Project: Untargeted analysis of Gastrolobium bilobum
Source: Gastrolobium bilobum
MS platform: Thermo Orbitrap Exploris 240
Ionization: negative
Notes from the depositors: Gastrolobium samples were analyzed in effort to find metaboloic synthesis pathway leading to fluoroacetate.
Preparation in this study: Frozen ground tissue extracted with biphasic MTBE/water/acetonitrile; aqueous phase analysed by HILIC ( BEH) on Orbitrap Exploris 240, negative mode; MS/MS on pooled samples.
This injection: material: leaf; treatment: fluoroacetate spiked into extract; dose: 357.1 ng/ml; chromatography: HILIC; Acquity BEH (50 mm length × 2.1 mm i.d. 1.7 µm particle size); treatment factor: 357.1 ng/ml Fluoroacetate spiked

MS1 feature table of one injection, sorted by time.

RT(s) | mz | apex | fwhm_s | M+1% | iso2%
59 | 318.932 | 6.7e4 | 1 | - | -
59 | 313.938 | 4.7e4 | 1 | - | -
59 | 57.035 | 2.8e5 | 2 | - | -
59 | 357.912 | 5.8e4 | 2 | - | -
59 | 296.982 | 4.7e4 | 1 | - | -
59 | 307.935 | 2.2e5 | 3 | - | -
59 | 63.504 | 6.4e4 | 1 | - | -
60 | 218.103 | 5.3e5 | 3 | - | -
60 | 399.935 | 7.4e4 | 2 | - | -
60 | 669.131 | 6.1e4 | 1 | - | -
60 | 227.058 | 1.7e5 | 2 | - | -
60 | 182.994 | 8.1e4 | 2 | - | -
60 | 273.961 | 7.5e4 | 1 | - | -
60 | 57.035 | 5.1e5 | 1 | - | -
60 | 226.985 | 1.8e5 | 2 | - | -
60 | 337.019 | 9.0e4 | 3 | - | -
60 | 392.120 | 2.6e5 | 3 | - | -
60 | 340.922 | 9.9e4 | 4 | - | -
60 | 345.963 | 7.4e4 | 1 | - | -
60 | 183.986 | 6.5e4 | 2 | - | -
60 | 227.993 | 9.4e4 | 1 | - | -
60 | 219.107 | 7.9e4 | 2 | - | -
61 | 202.085 | 1.1e5 | 1 | - | -
61 | 309.046 | 3.0e5 | 5 | - | -
61 | 66.010 | 1.2e5 | 4 | - | -
61 | 112.983 | 1.1e5 | 1 | - | -
61 | 367.088 | 7.3e4 | 1 | - | -
61 | 239.077 | 6.5e4 | 1 | - | -
61 | 291.947 | 1.4e5 | 6 | - | -
61 | 68.002 | 1.2e5 | 4 | - | -
61 | 63.504 | 8.1e4 | 2 | - | -
61 | 173.046 | 1.3e5 | 5 | - | -
61 | 415.013 | 2.3e5 | 5 | - | -
61 | 117.019 | 1.4e5 | 4 | - | -
61 | 447.093 | 1.3e5 | 3 | - | -
61 | 68.996 | 9.5e4 | 1 | - | -
61 | 166.996 | 4.9e5 | 6 | - | -
61 | 365.072 | 2.7e5 | 4 | - | -
61 | 337.019 | 1.3e5 | 1 | - | -
61 | 393.031 | 9.9e4 | 1 | - | -
62 | 259.007 | 3.3e5 | 5 | - | -
62 | 381.031 | 1.4e5 | 4 | - | -
62 | 182.970 | 2.9e5 | 6 | - | -
62 | 239.030 | 2.5e5 | 6 | - | -
62 | 242.000 | 1.1e5 | 3 | - | -
62 | 435.958 | 3.0e5 | 5 | - | -
62 | 257.987 | 1.6e5 | 7 | - | -
62 | 173.019 | 1.1e5 | 2 | - | -
62 | 56.749 | 7.4e4 | 4 | - | -
62 | 365.073 | 3.0e5 | 2 | - | -
62 | 324.958 | 1.8e5 | 4 | - | -
62 | 290.955 | 1.6e5 | 4 | - | -
62 | 274.948 | 5.3e5 | 4 | - | -
62 | 236.041 | 2.0e5 | 1 | - | -
62 | 63.504 | 1.2e5 | 2 | - | -
62 | 331.948 | 4.9e5 | 6 | - | -
62 | 130.023 | 2.8e5 | 3 | - | -
62 | 226.761 | 1.6e5 | 2 | - | -
62 | 256.971 | 3.7e5 | 6 | - | -
63 | 447.959 | 5.4e5 | 4 | - | -
63 | 190.036 | 2.4e5 | 8 | - | -
63 | 386.057 | 8.3e4 | 2 | - | -
63 | 83.014 | 3.8e5 | 5 | - | -
63 | 112.012 | 2.8e5 | 4 | - | -
63 | 280.916 | 1.3e5 | 5 | - | -
63 | 332.949 | 1.3e5 | 4 | - | -
63 | 318.932 | 1.2e5 | 4 | - | -
63 | 78.919 | 4.1e5 | 1 | - | -
63 | 101.024 | 2.9e5 | 4 | - | -
63 | 503.196 | 2.1e5 | 2 | - | -
63 | 288.957 | 1.7e5 | 3 | - | -
63 | 367.088 | 1.5e5 | 1 | - | -
63 | 369.007 | 1.5e5 | 1 | - | -
63 | 436.995 | 1.2e5 | 1 | - | -
63 | 220.767 | 3.0e5 | 2 | - | -
63 | 308.984 | 2.8e5 | 5 | - | -
63 | 430.987 | 2.1e5 | 4 | - | -
63 | 115.004 | 1.7e5 | 4 | - | -
63 | 235.997 | 1.6e5 | 2 | - | -
63 | 78.918 | 1.6e5 | 4 | - | -
63 | 224.763 | 5.5e5 | 3 | - | -
63 | 337.078 | 2.5e5 | 5 | - | -
63 | 308.956 | 1.7e5 | 4 | - | -
63 | 189.004 | 1.7e5 | 4 | - | -
63 | 405.006 | 1.6e5 | 4 | - | -
63 | 517.211 | 1.3e5 | 1 | - | -
63 | 384.981 | 1.1e5 | 1 | - | -
63 | 418.955 | 1.7e5 | 5 | - | -
63 | 156.975 | 1.4e5 | 5 | - | -
63 | 448.961 | 1.4e5 | 4 | - | -
63 | 202.085 | 8.8e4 | 1 | - | -
63 | 197.007 | 1.9e5 | 2 | - | -
63 | 425.003 | 1.5e5 | 4 | - | -
63 | 80.916 | 1.3e5 | 5 | - | -
63 | 56.749 | 1.1e5 | 2 | - | -
64 | 220.018 | 5.6e5 | 6 | - | -
64 | 80.917 | 5.4e5 | 3 | - | -
64 | 297.153 | 1.2e5 | 1 | - | -
64 | 59.013 | 1.2e5 | 6 | - | -
64 | 375.016 | 1.0e5 | 4 | - | -
64 | 250.003 | 3.1e5 | 8 | - | -
64 | 410.021 | 2.8e5 | 4 | - | -
64 | 221.019 | 1.7e5 | 4 | - | -
64 | 234.832 | 9.6e4 | 1 | - | -
64 | 176.817 | 5.0e5 | 3 | - | -
64 | 180.813 | 2.9e5 | 3 | - | -
64 | 367.088 | 1.6e5 | 1 | - | -
64 | 93.021 | 1.8e5 | 7 | - | -
64 | 68.002 | 1.3e5 | 4 | - | -
64 | 63.504 | 1.0e5 | 1 | - | -
64 | 145.014 | 4.7e5 | 6 | - | -
64 | 669.131 | 2.8e5 | 3 | - | -
64 | 478.107 | 2.2e5 | 3 | - | -
64 | 554.996 | 2.1e5 | 6 | - | -
64 | 245.007 | 1.6e5 | 4 | - | -
64 | 150.056 | 1.3e5 | 4 | - | -
64 | 73.029 | 2.9e5 | 5 | - | -
64 | 238.009 | 1.9e5 | 3 | - | -
64 | 311.169 | 1.7e5 | 3 | - | -
64 | 182.994 | 1.1e5 | 2 | - | -
64 | 57.976 | 8.2e4 | 1 | - | -
64 | 350.034 | 7.8e4 | 1 | - | -
65 | 307.017 | 3.1e5 | 2 | - | -
65 | 147.030 | 3.1e5 | 4 | - | -
65 | 120.032 | 2.0e5 | 4 | - | -
65 | 386.073 | 4.1e5 | 3 | - | -
65 | 174.017 | 2.3e5 | 5 | - | -
65 | 117.019 | 8.8e4 | 1 | - | -
65 | 192.023 | 3.4e5 | 4 | - | -
65 | 175.013 | 3.1e5 | 6 | - | -
65 | 339.105 | 1.4e5 | 3 | - | -
65 | 177.040 | 2.3e5 | 3 | - | -
65 | 322.114 | 1.4e5 | 2 | - | -
65 | 397.044 | 1.1e5 | 2 | - | -
65 | 275.041 | 1.1e5 | 2 | - | -
65 | 368.062 | 6.8e4 | 1 | - | -
65 | 93.008 | 5.2e5 | 58 | - | -
65 | 382.063 | 2.2e5 | 3 | - | -
66 | 364.052 | 3.8e5 | 3 | - | -
66 | 336.999 | 3.0e5 | 2 | - | -
66 | 102.020 | 5.9e4 | 2 | - | -
66 | 267.036 | 5.8e4 | 2 | - | -
66 | 223.046 | 5.1e5 | 3 | - | -
66 | 294.028 | 5.8e4 | 1 | - | -
66 | 263.041 | 1.1e5 | 2 | - | -
67 | 281.051 | 3.0e5 | 3 | - | -
67 | 353.109 | 1.1e5 | 3 | - | -
67 | 159.030 | 8.1e4 | 2 | - | -
67 | 211.094 | 7.8e4 | 2 | - | -
67 | 291.035 | 1.0e5 | 3 | - | -
67 | 371.065 | 7.8e4 | 2 | - | -
67 | 87.009 | 6.2e4 | 2 | - | -
67 | 280.031 | 2.0e5 | 4 | - | -
67 | 304.029 | 1.0e5 | 4 | - | -
67 | 213.017 | 6.8e4 | 3 | - | -
67 | 433.208 | 2.5e5 | 2 | - | -
67 | 240.036 | 1.4e5 | 3 | - | -
67 | 173.046 | 8.3e4 | 4 | - | -
67 | 371.004 | 5.7e4 | 1 | - | -
67 | 321.046 | 5.5e4 | 2 | - | -
67 | 91.024 | 5.2e4 | 2 | - | -
67 | 228.084 | 1.1e5 | 3 | - | -
67 | 226.982 | 9.1e4 | 1 | - | -
67 | 63.504 | 5.3e4 | 1 | - | -
67 | 316.739 | 5.1e4 | 3 | - | -
67 | 168.989 | 4.8e4 | 2 | - | -
67 | 551.271 | 2.2e5 | 3 | 41 | -
67 | 434.094 | 1.7e5 | 3 | 29 | -
67 | 226.012 | 8.6e4 | 1 | - | -
67 | 291.947 | 6.7e4 | 3 | - | -
68 | 254.029 | 1.9e5 | 6 | - | -
68 | 68.996 | 7.4e4 | 2 | - | -
68 | 129.022 | 5.6e4 | 2 | - | -
68 | 242.067 | 1.6e5 | 6 | - | -
68 | 63.504 | 6.8e4 | 2 | - | -
68 | 365.049 | 6.3e4 | 1 | - | -
68 | 325.184 | 6.3e4 | 1 | - | -
68 | 324.958 | 4.6e4 | 1 | - | -
68 | 340.921 | 1.2e5 | 4 | - | -
68 | 369.086 | 9.2e4 | 2 | - | -
68 | 80.002 | 4.8e4 | 2 | - | -
68 | 282.913 | 4.6e4 | 2 | - | -
68 | 568.261 | 1.2e5 | 2 | - | -
68 | 129.976 | 9.4e4 | 7 | - | -
68 | 204.085 | 7.5e4 | 4 | - | -
68 | 289.924 | 6.9e4 | 3 | - | -
68 | 423.179 | 4.5e4 | 1 | - | -
68 | 450.198 | 1.8e5 | 2 | - | -
68 | 227.062 | 5.5e4 | 2 | - | -
68 | 280.916 | 1.1e5 | 4 | - | -
68 | 287.150 | 9.6e4 | 2 | - | -
68 | 79.018 | 5.6e4 | 2 | - | -
68 | 307.935 | 1.3e5 | 4 | - | -
68 | 178.815 | 9.6e4 | 2 | - | -
68 | 176.817 | 6.6e4 | 3 | - | -
68 | 257.023 | 5.8e4 | 4 | - | -
68 | 262.905 | 4.8e4 | 5 | - | -
68 | 68.014 | 4.6e4 | 2 | - | -
69 | 66.010 | 8.1e4 | 1 | - | -
69 | 323.023 | 7.3e4 | 5 | - | -
69 | 145.924 | 5.5e4 | 1 | - | -
69 | 184.036 | 5.4e4 | 2 | - | -
69 | 126.905 | 4.8e4 | 3 | - | -
69 | 254.033 | 2.2e5 | 6 | - | -
69 | 254.001 | 1.4e5 | 4 | - | -
69 | 245.007 | 9.5e4 | 3 | - | -
69 | 351.057 | 5.6e4 | 3 | - | -
69 | 325.184 | 7.8e4 | 2 | - | -
69 | 395.156 | 4.7e4 | 2 | - | -
69 | 272.026 | 2.7e5 | 6 | - | -
69 | 102.949 | 9.7e4 | 6 | - | -
69 | 412.146 | 6.5e4 | 3 | - | -
69 | 63.504 | 5.3e4 | 4 | - | -
69 | 236.830 | 4.7e4 | 2 | - | -
70 | 317.088 | 1.4e5 | 2 | - | -
70 | 244.066 | 2.5e5 | 3 | - | -
70 | 417.079 | 1.7e5 | 3 | - | -
70 | 282.039 | 6.7e4 | 2 | - | -
70 | 441.161 | 1.3e5 | 2 | - | -
70 | 342.987 | 1.0e5 | 3 | - | -
70 | 327.023 | 5.1e4 | 1 | - | -
70 | 82.972 | 4.6e4 | 1 | - | -
70 | 302.046 | 4.4e4 | 1 | - | -
70 | 290.071 | 3.1e5 | 2 | 18 | -
70 | 143.035 | 9.3e4 | 1 | - | -
70 | 436.875 | 7.8e4 | 4 | - | -
70 | 311.050 | 7.2e4 | 3 | - | -
70 | 138.860 | 6.6e4 | 1 | - | -
70 | 292.031 | 5.0e4 | 1 | - | -
70 | 253.993 | 6.2e4 | 2 | - | -
70 | 190.934 | 5.1e4 | 1 | - | -
70 | 195.051 | 5.5e5 | 5 | - | -
70 | 326.903 | 5.0e4 | 2 | - | -
71 | 253.031 | 2.2e5 | 10 | - | -
71 | 439.182 | 7.7e4 | 2 | - | -
71 | 163.986 | 6.1e4 | 2 | - | -
71 | 390.870 | 6.0e4 | 5 | - | -
71 | 357.911 | 5.2e4 | 1 | - | -
71 | 383.990 | 4.8e4 | 3 | - | -
71 | 149.046 | 3.3e5 | 6 | - | -
71 | 407.052 | 1.4e5 | 2 | - | -
71 | 325.078 | 1.3e5 | 3 | - | -
71 | 391.136 | 1.0e5 | 2 | - | -
71 | 131.035 | 6.0e4 | 4 | - | -
71 | 339.093 | 5.2e5 | 3 | 18 | -
71 | 161.885 | 4.8e4 | 16 | - | -
71 | 456.172 | 9.3e4 | 2 | - | -
71 | 91.011 | 6.4e4 | 1 | - | -
71 | 147.066 | 2.5e5 | 4 | - | -
71 | 68.996 | 9.3e4 | 2 | - | -
71 | 187.019 | 6.8e4 | 1 | - | -
71 | 326.118 | 6.0e4 | 2 | - | -
71 | 393.102 | 7.4e4 | 2 | - | -
71 | 146.035 | 5.4e4 | 3 | - | -
71 | 347.098 | 4.7e4 | 1 | - | -
71 | 196.054 | 4.5e4 | 4 | - | -
71 | 80.002 | 4.5e4 | 2 | - | -
72 | 212.041 | 1.4e5 | 3 | - | -
72 | 315.085 | 8.6e4 | 3 | - | -
72 | 342.104 | 5.8e5 | 2 | 16 | -
72 | 325.114 | 3.0e5 | 3 | - | -
72 | 185.022 | 1.2e5 | 5 | - | -
72 | 496.240 | 9.2e4 | 2 | - | -
72 | 145.942 | 6.0e4 | 11 | - | -
72 | 479.250 | 4.7e4 | 2 | - | -
72 | 248.922 | 1.0e5 | 9 | - | -
72 | 328.079 | 4.6e4 | 2 | - | -
72 | 212.885 | 1.9e5 | 7 | - | -
72 | 311.169 | 7.5e4 | 12 | - | -
72 | 186.898 | 1.8e5 | 6 | - | -
72 | 466.193 | 1.4e5 | 5 | - | -
72 | 277.040 | 9.8e4 | 2 | - | -
72 | 162.940 | 6.4e4 | 3 | - | -
72 | 245.895 | 1.3e5 | 5 | - | -
72 | 124.984 | 1.1e5 | 6 | - | -
72 | 569.224 | 4.6e4 | 1 | - | -
72 | 213.917 | 4.5e4 | 2 | - | -
73 | 120.032 | 1.6e5 | 2 | - | -
73 | 449.203 | 9.8e4 | 6 | - | -
73 | 163.929 | 5.6e4 | 6 | - | -
73 | 209.067 | 5.3e4 | 7 | - | -
73 | 209.919 | 4.4e4 | 2 | - | -
73 | 425.195 | 1.3e5 | 4 | - | -
73 | 254.001 | 9.0e4 | 1 | - | -
73 | 325.150 | 5.5e4 | 3 | - | -
73 | 243.899 | 3.4e5 | 4 | - | -
73 | 195.906 | 7.1e4 | 3 | - | -
73 | 314.052 | 6.6e4 | 2 | - | -
73 | 98.907 | 5.4e4 | 4 | - | -
73 | 379.100 | 4.5e4 | 3 | - | -
73 | 258.026 | 2.7e5 | 2 | - | -
73 | 447.093 | 1.2e5 | 1 | - | -
73 | 503.211 | 9.1e4 | 5 | - | -
73 | 227.062 | 8.3e4 | 1 | - | -
73 | 207.919 | 3.0e5 | 7 | - | -
73 | 84.009 | 9.5e4 | 2 | - | -
73 | 240.902 | 8.4e4 | 5 | - | -
73 | 254.029 | 8.1e4 | 2 | - | -
73 | 188.895 | 5.0e4 | 6 | - | -
73 | 510.089 | 6.6e4 | 2 | - | -
73 | 240.036 | 6.2e4 | 4 | - | -
73 | 122.025 | 5.8e4 | 2 | - | -
74 | 168.887 | 1.1e5 | 6 | - | -
74 | 213.883 | 9.4e4 | 5 | - | -
74 | 547.157 | 6.0e4 | 2 | - | -
74 | 102.949 | 1.3e5 | 14 | - | -
74 | 340.125 | 9.9e4 | 3 | - | -
74 | 326.109 | 8.5e4 | 2 | - | -
74 | 298.078 | 7.3e4 | 3 | - | -
74 | 309.119 | 5.0e4 | 2 | - | -
74 | 377.109 | 1.6e5 | 2 | - | -
74 | 331.104 | 9.7e4 | 1 | - | -
74 | 215.880 | 8.9e4 | 5 | - | -
74 | 224.909 | 2.1e5 | 6 | - | -
74 | 394.099 | 1.7e5 | 2 | 31 | -
74 | 461.166 | 1.6e5 | 2 | - | -
74 | 192.929 | 1.4e5 | 18 | - | -
75 | 328.125 | 6.9e4 | 3 | - | -
75 | 323.135 | 1.2e5 | 4 | - | -
75 | 311.135 | 7.5e4 | 1 | - | -
75 | 265.877 | 4.5e4 | 6 | - | -
75 | 458.152 | 3.5e5 | 2 | 18 | -
75 | 478.157 | 2.7e5 | 3 | 20 | -
75 | 551.271 | 2.5e5 | 1 | 25 | -
75 | 568.261 | 2.5e5 | 1 | 31 | -
75 | 441.161 | 1.8e5 | 2 | 21 | -
75 | 281.051 | 1.8e5 | 4 | 14 | -
75 | 68.996 | 8.9e4 | 3 | - | -
75 | 271.921 | 5.7e4 | 4 | - | -
75 | 189.077 | 1.3e5 | 2 | - | -
75 | 489.198 | 5.8e4 | 2 | - | -
75 | 184.890 | 4.6e4 | 3 | - | -
75 | 565.286 | 4.5e4 | 1 | - | -
75 | 495.147 | 8.9e4 | 2 | - | -
75 | 175.981 | 7.2e4 | 5 | - | -
75 | 541.242 | 5.5e4 | 1 | - | -
75 | 506.188 | 1.1e5 | 2 | - | -
75 | 194.924 | 7.6e4 | 14 | - | -
75 | 188.949 | 6.7e4 | 4 | - | -
75 | 431.133 | 6.2e4 | 2 | - | -
75 | 91.000 | 3.7e5 | 2 | - | -
75 | 274.890 | 5.8e4 | 5 | - | -
76 | 189.932 | 1.5e5 | 14 | - | -
76 | 188.933 | 1.3e5 | 20 | - | -
76 | 439.182 | 1.0e5 | 1 | - | -
76 | 226.909 | 6.7e4 | 5 | - | -
76 | 281.950 | 5.1e4 | 1 | - | -
76 | 326.904 | 4.8e4 | 2 | - | -
76 | 197.009 | 5.5e4 | 2 | - | -
76 | 501.196 | 8.1e4 | 2 | - | -
76 | 353.849 | 4.4e4 | 6 | - | -
76 | 359.112 | 2.7e5 | 3 | 21 | 37
76 | 456.172 | 1.5e5 | 1 | - | -
76 | 227.061 | 5.8e4 | 3 | - | -
76 | 487.125 | 5.2e4 | 2 | - | -
76 | 153.900 | 5.1e4 | 5 | - | -
76 | 369.140 | 5.8e5 | 3 | - | -
76 | 437.128 | 2.7e5 | 3 | 19 | -
76 | 227.053 | 5.5e4 | 3 | - | -
76 | 539.214 | 4.9e4 | 1 | - | -
76 | 161.082 | 1.4e5 | 2 | - | -
77 | 245.984 | 1.7e5 | 14 | - | -
77 | 370.144 | 9.6e4 | 2 | - | -
77 | 410.052 | 8.5e4 | 2 | - | -
77 | 290.854 | 4.6e4 | 1 | - | -
77 | 68.996 | 8.1e4 | 2 | - | -
77 | 201.997 | 8.1e4 | 3 | - | -
77 | 453.198 | 5.2e4 | 2 | - | -
77 | 236.830 | 6.4e4 | 5 | - | -
77 | 362.110 | 5.7e4 | 3 | - | -
77 | 381.115 | 4.5e4 | 2 | - | -
78 | 360.055 | 4.3e5 | 2 | 15 | -
78 | 310.050 | 2.2e5 | 2 | 27 | -
78 | 444.172 | 1.5e5 | 2 | - | -
78 | 364.089 | 5.5e5 | 2 | 20 | -
78 | 427.182 | 1.1e5 | 1 | - | -
78 | 291.036 | 8.6e4 | 2 | - | -
78 | 159.869 | 5.1e4 | 4 | - | -
78 | 194.989 | 4.9e4 | 7 | - | -
78 | 390.870 | 4.6e4 | 6 | - | -
78 | 208.912 | 7.7e4 | 2 | - | -
78 | 519.172 | 5.2e4 | 1 | - | -
78 | 257.947 | 8.6e4 | 2 | - | -
78 | 436.073 | 5.1e4 | 1 | - | -
78 | 199.942 | 4.8e4 | 3 | - | -
78 | 216.944 | 4.0e5 | 3 | - | -
78 | 206.915 | 2.5e5 | 2 | - | -
78 | 362.875 | 1.3e5 | 3 | - | -
78 | 214.918 | 8.2e4 | 1 | - | -
78 | 288.965 | 8.0e4 | 2 | - | -
78 | 316.739 | 6.9e4 | 12 | - | -
78 | 244.889 | 6.9e4 | 3 | - | -
78 | 80.002 | 5.8e4 | 6 | - | -
78 | 218.944 | 4.8e4 | 2 | - | -
78 | 350.073 | 1.6e5 | 2 | - | -
78 | 379.100 | 1.4e5 | 2 | - | -
78 | 301.015 | 1.4e5 | 2 | - | -
78 | 73.030 | 1.1e5 | 2 | - | -
78 | 284.932 | 9.7e4 | 2 | - | -
78 | 297.046 | 8.2e4 | 2 | - | -
